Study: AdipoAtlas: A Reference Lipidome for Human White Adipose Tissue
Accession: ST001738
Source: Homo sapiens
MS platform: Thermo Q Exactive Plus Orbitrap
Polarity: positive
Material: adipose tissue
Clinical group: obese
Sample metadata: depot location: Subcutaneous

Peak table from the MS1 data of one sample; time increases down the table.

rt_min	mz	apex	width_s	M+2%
42.91	145.017	2.6e6	107	-
42.93	198.185	1.8e7	56	-
42.93	105.954	2.5e6	6	-
42.94	177.055	2.1e6	19	-
42.96	103.956	5.7e6	8	-
42.96	149.023	3.6e6	8	-
42.96	159.030	2.3e6	16	-
42.97	144.982	2.2e7	6	-
42.97	100.076	4.4e6	3	-
42.97	214.085	2.4e6	9	-
42.99	158.027	3.1e7	9	-
43.00	214.095	2.5e6	24	-
43.01	100.076	4.4e6	4	-
43.04	103.956	5.3e6	3	-
43.04	149.023	3.2e6	2	-
43.05	158.027	3.0e7	4	-
43.05	141.000	9.2e6	5	-
43.05	105.954	2.6e6	7	-
43.07	103.956	5.3e6	3	-
43.09	100.076	4.6e6	9	-
43.10	103.956	5.6e6	6	-
43.10	149.023	3.5e6	6	-
43.10	214.085	2.5e6	11	-
43.12	158.027	3.0e7	7	-
43.12	105.954	2.6e6	4	-
43.14	198.185	1.7e7	3	-
43.14	125.986	2.1e6	43	-
43.17	144.982	2.2e7	2	-
43.19	105.954	2.5e6	4	-
43.20	144.982	2.2e7	4	-
43.20	146.980	1.0e7	20	-
43.20	149.023	3.1e6	2	-
43.23	158.027	2.9e7	3	-
43.25	149.023	3.5e6	3	-
43.31	141.000	9.1e6	14	-
43.32	149.023	3.5e6	5	-
43.33	177.055	2.2e6	24	-
43.36	105.954	2.6e6	10	-
43.37	100.076	4.9e6	10	-
43.37	214.084	3.0e6	19	-
43.38	141.000	9.1e6	5	-
43.40	146.980	1.0e7	13	-
43.40	103.956	6.1e6	7	-
43.41	158.027	3.1e7	2	-
43.42	144.982	2.2e7	9	-
43.43	100.076	4.6e6	3	-
43.44	214.095	2.6e6	19	-
43.47	141.000	9.4e6	3	-
43.47	212.074	2.7e6	43	-
43.48	149.023	3.3e6	10	-
43.48	105.954	2.7e6	3	-
43.48	144.982	2.2e7	3	-
43.49	158.027	3.1e7	8	-
43.49	214.085	2.7e6	16	-
43.55	149.023	3.5e6	2	-
43.55	159.011	2.5e6	5	-
43.55	144.982	2.2e7	3	-
43.55	103.956	5.5e6	7	-
43.58	158.027	2.9e7	10	5
43.60	105.954	2.8e6	9	-
43.62	144.982	2.2e7	8	-
43.64	159.011	2.8e6	8	-
43.65	214.084	2.2e6	9	-
43.67	103.956	5.2e6	4	-
43.68	145.017	2.5e6	35	-
43.68	177.055	2.3e6	33	-
43.70	103.956	5.7e6	7	-
43.71	105.954	2.6e6	9	-
43.71	214.085	2.3e6	10	-
43.72	100.076	4.6e6	11	-
43.74	226.951	4.4e6	36	-
43.77	100.076	4.6e6	7	-
43.78	214.084	2.7e6	4	-
43.80	141.000	9.3e6	17	-
43.81	103.956	5.5e6	5	-
43.81	214.085	2.7e6	4	-
43.81	105.954	2.7e6	7	-
43.84	146.980	1.1e7	22	-
43.87	100.076	4.4e6	10	-
43.87	214.095	2.4e6	24	-
43.90	103.956	5.6e6	6	-
43.93	105.954	2.5e6	7	-
43.93	144.982	2.3e7	6	-
43.93	146.980	1.1e7	9	-
43.96	159.011	2.4e6	18	-
43.97	141.000	8.9e6	2	-
43.97	214.084	2.7e6	13	-
44.00	158.027	3.0e7	10	-
44.02	146.980	1.0e7	2	-
44.03	105.954	2.6e6	5	-
44.04	144.982	2.3e7	4	-
44.05	100.076	4.4e6	4	-
44.07	144.982	2.3e7	3	-
44.07	214.095	2.4e6	14	-
44.10	149.023	3.4e6	5	-
44.12	214.085	2.7e6	20	-
44.14	149.023	3.5e6	4	-
44.15	141.000	9.7e6	11	-
44.15	103.956	6.3e6	17	-
44.15	226.951	4.3e6	13	-
44.15	105.954	2.7e6	6	-
44.18	158.027	3.1e7	12	-
44.19	100.076	4.6e6	9	-
44.20	214.085	2.5e6	6	-
44.21	149.023	3.3e6	4	-
44.24	214.085	2.6e6	17	-
44.25	146.980	1.1e7	15	-
44.25	103.956	5.9e6	10	-
44.26	105.954	2.7e6	4	-
44.27	159.030	2.1e6	31	-
44.32	149.023	3.4e6	9	-
44.33	146.980	1.1e7	4	-
44.35	177.055	2.2e6	31	-
44.37	144.982	2.4e7	15	-
44.37	100.076	4.7e6	4	-
44.37	105.954	3.1e6	7	-
44.37	214.084	2.3e6	8	-
44.40	159.030	2.1e6	5	-
44.41	146.980	1.1e7	4	-
44.41	149.023	3.2e6	3	-
44.43	212.074	2.6e6	101	-
44.44	214.085	2.7e6	11	-
44.45	164.013	3.4e6	184	-
44.47	100.076	4.6e6	12	-
44.47	149.023	3.3e6	4	-
44.48	146.980	1.1e7	10	-
44.49	144.982	2.3e7	4	-
44.50	103.956	5.9e6	4	-
44.51	158.027	3.0e7	11	-
44.52	226.951	4.4e6	28	-
44.52	214.084	2.2e6	6	-
44.57	103.956	5.7e6	3	-
44.57	214.095	2.6e6	26	-
44.60	146.980	1.1e7	6	-
44.61	144.982	2.3e7	3	-
44.61	105.954	2.8e6	3	-
44.63	100.076	4.9e6	3	-
44.65	149.023	3.3e6	4	-
44.66	158.027	3.0e7	7	-
44.66	214.084	2.9e6	14	-
44.68	214.095	2.5e6	9	-
44.69	103.956	6.3e6	12	-
44.70	105.954	2.7e6	10	-
44.72	149.023	3.5e6	3	-
44.74	214.085	2.3e6	8	-
44.77	149.023	3.1e6	5	-
44.79	214.084	3.1e6	16	-
44.79	159.030	2.0e6	4	-
44.81	103.956	6.1e6	4	-
44.82	146.980	1.1e7	11	-
44.83	214.095	2.3e6	8	-
44.83	164.013	3.3e6	29	-
44.83	159.011	2.9e6	17	-
44.84	100.076	4.6e6	12	-
44.85	105.954	2.6e6	2	-
44.86	226.951	4.1e6	14	-
44.88	158.027	3.0e7	13	-
44.88	149.023	3.4e6	11	-
44.88	105.954	2.8e6	4	-
44.88	177.055	2.3e6	10	-
44.89	141.000	9.5e6	47	-
44.89	103.956	6.0e6	5	-
44.91	146.980	1.1e7	5	-
44.91	226.951	4.1e6	5	-
44.91	214.084	2.6e6	15	-
44.92	105.954	2.7e6	4	-
44.93	144.982	2.4e7	9	-
44.95	159.030	2.2e6	10	-
44.97	159.011	2.6e6	8	-
44.99	226.951	4.1e6	5	-
45.01	158.027	2.9e7	7	-
45.02	105.954	2.8e6	6	-
45.04	146.980	1.1e7	6	-
45.04	149.023	3.3e6	3	-
45.05	144.982	2.3e7	3	-
45.05	100.076	4.7e6	6	-
45.06	177.055	2.1e6	7	-
45.08	198.185	1.7e7	222	-
45.08	103.956	5.4e6	2	-
45.08	159.011	2.4e6	3	-
45.10	214.084	2.5e6	8	-
45.11	149.023	3.1e6	4	-
45.13	158.027	3.0e7	7	-
45.13	103.956	6.0e6	6	-
45.13	105.954	2.8e6	7	-
45.13	214.095	2.5e6	25	7
45.14	226.951	4.1e6	6	-
45.15	159.011	2.5e6	9	-
45.16	158.027	2.9e7	4	-
45.16	144.982	2.4e7	7	-
45.16	146.980	1.1e7	9	-
45.16	100.076	4.3e6	4	-
45.16	214.084	2.5e6	18	-
45.16	177.055	2.1e6	14	-
45.17	149.023	3.3e6	10	-
45.21	105.954	2.7e6	5	-
45.21	144.982	2.2e7	3	-
45.22	100.076	4.6e6	5	-
45.22	159.030	2.1e6	23	-
45.23	103.956	6.1e6	11	-
45.27	226.951	4.3e6	33	-
45.28	146.980	1.0e7	4	-
45.31	141.000	9.0e6	12	-
45.31	149.023	3.2e6	4	-
45.32	215.089	3.0e6	1028	-
45.32	214.084	3.0e6	8	-
45.33	100.076	4.5e6	5	-
45.34	164.013	3.1e6	20	-
45.35	214.095	2.3e6	14	-
45.36	149.023	3.4e6	2	-
45.37	177.055	2.1e6	10	-
45.40	103.956	6.2e6	3	-
45.43	103.956	5.9e6	3	-
45.44	141.000	9.0e6	4	-
45.44	214.084	2.6e6	10	-
45.46	158.027	3.0e7	10	-
45.47	103.956	5.6e6	3	-
45.48	144.982	2.4e7	14	-
45.49	146.980	1.1e7	15	-
45.50	149.023	3.6e6	9	-
45.52	214.095	2.5e6	11	-
45.53	105.954	2.8e6	3	-
45.57	100.076	4.7e6	11	-
45.57	177.055	2.2e6	4	-
45.59	149.023	3.2e6	6	-
45.61	144.982	2.4e7	7	-
45.62	177.055	2.2e6	6	-
45.64	141.000	9.4e6	22	-
45.65	144.982	2.3e7	3	-
45.65	100.076	4.9e6	5	-
45.65	214.084	2.8e6	12	-
45.66	146.980	1.1e7	3	-
45.67	214.095	2.6e6	33	-
45.68	158.027	3.0e7	5	-
45.68	103.956	6.3e6	8	-
45.69	214.084	3.1e6	13	-
45.71	158.027	2.9e7	4	-
45.72	149.023	3.2e6	5	-
45.72	177.055	2.1e6	5	-
45.72	159.011	2.6e6	4	-
45.76	146.980	1.1e7	5	-
45.76	100.076	4.3e6	5	-
45.76	149.023	3.2e6	2	-
45.76	105.954	2.6e6	4	-
45.78	105.954	2.6e6	3	-
45.79	103.956	6.0e6	3	-
45.79	177.055	2.1e6	3	-
45.80	100.076	5.0e6	4	-
45.83	158.027	2.9e7	7	5
45.84	144.982	2.4e7	10	-
45.84	177.055	2.1e6	3	-
45.85	149.023	3.3e6	5	-
45.85	105.954	3.0e6	4	-
45.87	103.956	6.2e6	3	-
45.88	144.982	2.5e7	2	-
45.88	100.076	4.6e6	6	-
45.89	214.085	2.6e6	18	-
45.90	159.030	2.2e6	14	-
45.93	103.956	6.3e6	4	-
45.95	100.076	4.4e6	5	-
45.98	158.027	2.9e7	5	-
45.98	141.000	8.9e6	7	-
45.98	103.956	6.0e6	3	-
45.98	212.074	2.6e6	52	-
45.98	146.980	1.2e7	18	-
45.98	105.954	3.1e6	10	-
45.99	214.085	2.5e6	11	-
46.03	226.951	4.6e6	45	-
46.06	149.023	3.0e6	3	-
46.06	177.055	2.1e6	13	-
46.07	158.027	2.9e7	4	-
46.08	141.000	8.7e6	6	-
46.08	103.956	6.4e6	11	-
46.09	144.982	2.4e7	4	-
46.09	214.084	2.5e6	16	-
46.12	141.000	8.9e6	3	-
46.12	149.023	3.3e6	4	-
46.13	158.027	2.9e7	4	-
46.13	144.982	2.6e7	5	-
46.13	100.076	4.5e6	10	-
46.17	141.000	9.5e6	4	-
46.17	149.023	3.3e6	5	-
46.18	146.980	1.1e7	9	-
46.20	158.027	3.0e7	6	-
46.20	103.956	6.3e6	5	-
46.21	145.017	2.6e6	124	-
46.23	164.013	3.5e6	65	-
46.23	159.011	3.0e6	42	-
46.23	214.085	2.6e6	13	-
46.23	125.986	2.1e6	50	-
46.24	177.055	2.2e6	10	-
46.27	141.000	9.6e6	16	-
46.32	149.023	3.3e6	8	-
46.33	212.074	2.6e6	15	-
46.33	214.095	2.6e6	19	-
46.34	288.922	2.1e6	1099	-
46.35	100.076	4.8e6	14	-
46.38	214.085	2.7e6	25	-
46.45	226.951	4.2e6	13	-
46.46	145.017	2.5e6	29	-
46.48	214.095	2.6e6	18	-
46.49	158.027	2.9e7	8	-
46.49	216.085	1.7e7	172	-
46.49	146.980	1.2e7	12	-
46.49	149.023	3.3e6	9	-
46.49	105.954	3.0e6	5	-
46.53	103.956	6.1e6	9	-
46.53	149.023	3.4e6	6	-
46.59	146.980	1.2e7	6	-
46.60	144.982	2.6e7	19	-
46.60	105.954	2.8e6	6	-
46.61	212.074	2.5e6	15	-
46.62	141.000	9.2e6	2	-
46.65	100.076	4.3e6	6	-
46.65	149.023	3.0e6	2	-
46.65	214.085	2.3e6	7	-
46.68	158.027	2.9e7	4	-
46.68	146.980	1.1e7	5	-
46.68	149.023	3.2e6	4	-
46.69	141.000	9.0e6	8	-
46.69	103.956	6.3e6	8	-
46.69	105.954	3.0e6	5	-
46.71	158.027	3.0e7	2	-
46.71	214.095	2.6e6	5	-
46.72	226.951	4.1e6	5	-
46.73	146.980	1.2e7	17	-
46.73	214.084	2.5e6	8	-
46.74	164.013	3.5e6	25	-
46.75	105.954	3.0e6	4	-
46.76	103.956	6.4e6	2	-
46.80	103.956	5.8e6	4	-
46.81	226.951	4.2e6	4	-
46.81	214.095	2.3e6	15	-
46.82	100.076	4.8e6	7	-
46.82	105.954	2.8e6	8	-
46.84	214.084	2.4e6	13	-
46.86	226.951	3.9e6	5	-
46.86	149.023	3.3e6	6	-
46.87	177.055	2.1e6	22	-
46.87	103.956	5.8e6	3	-
46.88	144.982	2.3e7	3	-
46.88	159.011	2.7e6	2	-
46.92	214.084	2.1e6	9	-
46.93	144.982	2.6e7	6	-
46.93	103.956	6.1e6	3	-
46.93	105.954	2.8e6	6	-
46.94	149.023	3.3e6	7	-
46.95	100.076	4.3e6	7	-
46.97	158.027	3.1e7	19	4
46.97	141.000	9.1e6	25	-
46.99	100.076	4.7e6	5	-
46.99	159.011	2.7e6	6	-
47.00	214.095	2.1e6	5	-
47.02	103.956	6.1e6	4	-
47.03	146.980	1.2e7	4	-
47.03	105.954	2.8e6	6	-
47.06	226.951	4.0e6	12	-
47.08	158.027	2.9e7	5	-
47.08	105.954	2.9e6	4	-
47.10	100.076	4.6e6	6	-
47.10	149.023	3.5e6	8	-
47.11	145.017	2.6e6	30	-
47.13	103.956	6.5e6	7	-
47.13	105.954	3.1e6	5	-
47.13	177.055	2.2e6	9	-
47.15	149.023	3.3e6	3	-
47.17	158.027	3.1e7	3	-
47.17	103.956	6.9e6	3	-
47.19	226.951	4.1e6	4	-
47.19	159.011	2.8e6	25	-
47.20	149.023	3.3e6	3	-
47.20	214.095	2.5e6	11	-
47.21	144.982	2.5e7	3	-
47.21	146.980	1.2e7	10	-
47.21	105.954	2.8e6	4	-
47.22	212.074	2.7e6	89	-
47.23	214.084	2.6e6	16	-
47.25	149.023	3.2e6	3	-
47.27	141.000	9.4e6	10	-
47.27	214.095	2.6e6	8	6
47.27	177.055	2.3e6	13	-
47.28	149.023	3.3e6	4	-
47.28	105.954	2.9e6	3	-
47.29	158.027	3.1e7	12	-
47.31	214.085	2.5e6	16	-
47.32	100.076	4.8e6	14	-
47.32	105.954	3.1e6	4	-
47.33	149.023	3.3e6	4	-
47.34	144.982	2.5e7	6	-
47.34	103.956	6.6e6	16	-
47.34	159.030	2.1e6	24	-
47.38	214.084	2.5e6	16	-
47.40	214.095	2.6e6	15	-
47.42	146.980	1.2e7	13	-
47.43	144.982	2.5e7	6	-
47.44	105.954	3.1e6	7	-
47.44	100.076	4.4e6	5	-
47.45	144.982	2.3e7	4	-
47.50	100.076	4.7e6	2	-
47.51	141.000	9.0e6	7	-
